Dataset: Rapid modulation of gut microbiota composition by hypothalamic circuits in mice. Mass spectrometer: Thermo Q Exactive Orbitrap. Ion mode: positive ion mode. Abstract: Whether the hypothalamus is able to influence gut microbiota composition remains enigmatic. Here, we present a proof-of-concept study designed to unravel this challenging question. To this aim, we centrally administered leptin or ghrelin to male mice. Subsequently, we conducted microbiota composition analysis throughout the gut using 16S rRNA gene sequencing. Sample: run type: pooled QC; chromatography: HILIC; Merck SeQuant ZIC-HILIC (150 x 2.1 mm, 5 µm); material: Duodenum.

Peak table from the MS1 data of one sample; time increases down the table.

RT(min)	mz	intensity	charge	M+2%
1.15	215.139	1.4e6	-	-
1.15	201.123	1.3e6	-	-
1.15	136.112	4.3e5	-	-
1.15	144.102	3.5e5	-	-
1.15	286.176	8.6e4	-	-
1.15	192.105	5.6e4	-	-
1.20	210.149	3.8e5	-	-
1.20	217.118	3.7e5	-	-
1.20	393.151	7.9e4	-	-
1.26	533.325	1.5e6	1	-
1.26	88.039	8.9e5	-	-
1.26	114.091	4.2e5	-	-
1.26	174.128	2.4e5	-	-
1.26	123.085	2.1e5	-	-
1.26	300.180	1.7e5	-	-
1.26	108.081	8.0e4	-	-
1.32	74.096	1.1e6	-	-
1.32	158.096	6.5e5	-	-
1.32	180.102	5.0e5	-	-
1.32	388.226	4.8e5	-	-
1.32	305.185	3.8e5	-	-
1.32	228.159	3.5e5	-	-
1.32	516.299	2.7e5	-	-
1.32	406.280	2.0e5	-	-
1.32	212.164	2.0e5	-	-
1.32	371.242	2.0e5	-	-
1.32	353.232	1.9e5	-	-
1.32	357.263	1.8e5	-	-
1.32	126.091	1.4e5	-	-
1.32	124.061	1.4e5	-	-
1.32	389.253	1.3e5	-	-
1.32	170.063	1.2e5	-	-
1.32	100.112	1.1e5	-	-
1.32	214.144	9.7e4	-	-
1.32	98.071	9.4e4	-	-
1.32	638.346	9.2e4	-	-
1.32	112.087	8.3e4	-	-
1.32	226.165	7.3e4	-	-
1.32	267.172	6.6e4	-	-
1.32	62.060	5.2e4	-	-
1.32	97.076	4.6e4	-	-
1.32	123.099	4.3e4	-	-
1.37	242.138	1.4e6	-	-
1.37	116.071	1.2e6	-	-
1.37	358.233	6.3e5	-	-
1.37	244.154	4.7e5	-	-
1.37	64.016	3.6e5	-	-
1.37	230.138	3.5e5	-	-
1.37	105.042	3.3e5	-	-
1.37	174.112	3.1e5	-	-
1.37	154.050	3.0e5	-	-
1.37	79.990	2.2e5	-	-
1.37	339.252	2.1e5	-	-
1.37	123.063	1.8e5	-	-
1.37	129.066	1.8e5	-	-
1.37	144.081	1.6e5	-	-
1.37	375.274	1.5e5	-	-
1.37	129.102	1.2e5	-	-
1.37	318.191	4.7e4	-	-
1.37	87.055	4.0e4	-	-
1.37	159.124	3.9e4	-	-
1.42	140.107	1.5e6	1	-
1.42	212.149	1.2e6	-	-
1.42	563.265	5.9e5	-	-
1.42	151.096	5.8e5	-	-
1.42	346.179	5.4e5	-	-
1.42	168.123	4.7e5	-	-
1.42	258.170	3.4e5	-	-
1.42	186.112	2.3e5	-	-
1.42	214.107	2.2e5	-	-
1.42	76.039	1.9e5	-	-
1.42	96.057	5.8e4	-	-
1.42	93.045	4.7e4	-	-
1.42	126.128	4.3e4	-	-
1.48	238.143	1.6e6	-	-
1.48	245.149	1.5e6	-	-
1.48	256.175	1.5e6	-	-
1.48	318.148	1.3e6	-	-
1.48	356.254	1.2e6	-	-
1.48	239.148	1.1e6	-	-
1.48	424.305	9.7e5	1	-
1.48	160.097	9.0e5	-	-
1.48	376.189	6.9e5	-	-
1.48	360.194	6.2e5	-	-
1.48	270.170	5.8e5	-	-
1.48	231.134	5.4e5	-	-
1.48	300.201	4.6e5	-	-
1.48	146.081	2.7e5	-	-
1.48	176.038	2.5e5	-	-
1.48	212.128	2.5e5	-	-
1.48	455.322	2.5e5	-	-
1.48	158.081	2.2e5	-	-
1.48	123.017	1.7e5	-	-
1.48	287.196	1.5e5	-	-
1.48	170.117	1.3e5	-	-
1.48	164.037	9.9e4	-	-
1.48	274.165	8.2e4	-	-
1.48	142.086	7.7e4	-	-
1.48	378.150	7.1e4	-	-
1.48	167.089	5.4e4	-	-
1.48	152.071	5.3e4	-	-
1.48	83.051	4.2e4	-	-
1.53	79.041	1.5e6	-	-
1.53	279.137	1.4e6	-	-
1.53	344.261	1.3e6	-	-
1.53	149.074	1.2e6	-	-
1.53	328.222	9.3e5	1	-
1.53	344.227	8.9e5	-	-
1.53	372.248	8.6e5	-	-
1.53	80.049	6.9e5	-	-
1.53	164.082	5.7e5	-	-
1.53	115.050	4.8e5	-	-
1.53	344.217	4.2e5	-	-
1.53	441.307	3.6e5	-	-
1.53	243.170	3.1e5	-	-
1.53	416.205	2.9e5	-	-
1.53	112.076	2.5e5	-	-
1.53	390.204	1.8e5	-	-
1.53	204.123	1.7e5	-	-
1.53	203.102	1.6e5	-	-
1.53	200.128	1.2e5	-	-
1.53	92.002	9.4e4	-	-
1.53	96.044	8.9e4	-	-
1.53	370.233	7.0e4	-	-
1.53	102.066	6.5e4	-	-
1.53	459.262	5.8e4	-	-
1.59	314.207	1.4e6	1	-
1.59	443.286	6.4e5	-	-
1.59	469.302	6.2e5	-	-
1.59	217.118	5.6e5	-	-
1.59	401.238	5.1e5	-	-
1.59	325.212	5.0e5	-	-
1.59	362.174	4.8e5	-	-
1.59	155.107	3.2e5	-	-
1.59	146.060	2.9e5	-	-
1.59	376.223	2.8e5	-	-
1.59	169.097	1.6e5	-	-
1.59	419.229	1.1e5	-	-
1.64	385.244	1.2e6	1	-
1.64	302.171	5.4e5	-	-
1.64	246.152	4.7e5	1	-
1.64	388.254	3.7e5	-	-
1.64	401.185	2.8e5	-	-
1.64	406.233	2.3e5	-	-
1.64	230.165	1.7e5	-	-
1.64	229.154	1.3e5	-	-
1.64	128.107	8.6e4	-	-
1.64	803.679	6.2e4	-	-
1.70	139.050	1.1e6	-	-
1.70	187.108	9.6e5	-	-
1.70	427.291	8.4e5	1	-
1.70	404.227	6.0e5	-	-
1.70	718.579	5.0e5	-	-
1.70	193.159	4.3e5	-	-
1.70	256.102	4.0e5	-	-
1.70	202.107	2.0e5	-	-
1.70	455.286	1.6e5	-	-
1.70	198.112	1.6e5	-	-
1.70	223.169	1.5e5	-	-
1.70	135.117	1.4e5	-	-
1.70	299.138	9.2e4	-	-
1.75	340.084	1.5e6	-	-
1.75	542.354	1.3e6	-	-
1.75	417.216	1.2e6	-	-
1.75	357.111	1.1e6	-	-
1.75	227.175	5.1e5	-	-
1.75	479.249	2.7e5	-	-
1.75	373.221	2.4e5	-	-
1.80	346.197	1.5e6	-	-
1.80	484.363	4.2e5	1	-
1.80	432.280	4.1e5	-	-
1.80	290.116	3.3e5	-	-
1.80	348.158	2.7e5	-	-
1.80	243.134	1.2e5	-	-
1.80	178.122	1.2e5	-	-
1.80	301.175	1.2e5	-	-
1.80	483.317	1.0e5	-	-
1.80	314.171	7.1e4	-	-
1.80	116.107	3.7e4	-	-
1.86	533.325	1.5e6	-	-
1.86	130.159	1.4e6	-	-
1.86	376.153	1.4e6	-	-
1.86	261.144	1.3e6	-	-
1.86	154.050	8.3e5	-	-
1.86	464.300	6.8e5	-	-
1.86	178.089	6.5e5	-	-
1.86	245.149	5.4e5	-	-
1.86	482.330	5.4e5	-	-
1.86	390.235	5.1e5	-	-
1.86	247.129	4.1e5	-	-
1.86	227.139	4.1e5	-	-
1.86	473.296	2.9e5	-	-
1.86	316.132	2.4e5	-	-
1.86	127.087	2.1e5	-	-
1.86	184.097	2.1e5	-	-
1.86	326.207	1.9e5	-	-
1.86	614.316	1.8e5	1	-
1.86	390.169	1.5e5	-	-
1.86	439.291	1.4e5	-	-
1.86	446.238	1.3e5	-	-
